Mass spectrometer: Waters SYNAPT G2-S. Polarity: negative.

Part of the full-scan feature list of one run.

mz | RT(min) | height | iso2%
261.134 | 2.75 | 7.3e2 | -
358.097 | 2.75 | 7.0e2 | -
282.136 | 2.75 | 6.0e2 | -
244.000 | 2.75 | 5.1e2 | -
197.082 | 2.75 | 4.8e2 | -
332.118 | 2.78 | 3.6e3 | -
341.124 | 2.78 | 2.3e3 | -
256.119 | 2.78 | 2.0e3 | -
111.081 | 2.78 | 1.6e3 | -
427.198 | 2.78 | 1.4e3 | -
266.106 | 2.78 | 1.1e3 | -
194.927 | 2.78 | 9.5e2 | -
441.177 | 2.78 | 8.6e2 | -
263.096 | 2.78 | 6.8e2 | -
609.147 | 2.78 | 5.7e2 | -
215.129 | 2.78 | 5.7e2 | -
432.189 | 2.78 | 5.3e2 | -
496.187 | 2.78 | 5.0e2 | -
359.115 | 2.78 | 4.4e2 | -
541.034 | 2.78 | 3.7e2 | -
479.121 | 2.80 | 4.8e3 | -
273.008 | 2.80 | 3.4e3 | -
307.141 | 2.80 | 3.1e3 | -
313.996 | 2.80 | 2.9e3 | -
378.160 | 2.80 | 2.5e3 | -
345.119 | 2.80 | 1.6e3 | -
447.225 | 2.80 | 7.9e2 | -
330.842 | 2.80 | 6.6e2 | -
439.162 | 2.80 | 5.6e2 | -
461.097 | 2.80 | 4.9e2 | -
413.183 | 2.80 | 3.5e2 | -
376.144 | 2.81 | 5.1e3 | -
156.045 | 2.81 | 3.8e3 | -
553.064 | 2.81 | 2.7e3 | -
429.178 | 2.81 | 1.4e3 | -
599.078 | 2.81 | 9.7e2 | -
461.074 | 2.81 | 7.1e2 | -
225.114 | 2.81 | 6.3e2 | -
449.112 | 2.81 | 5.4e2 | -
447.093 | 2.81 | 3.9e2 | -
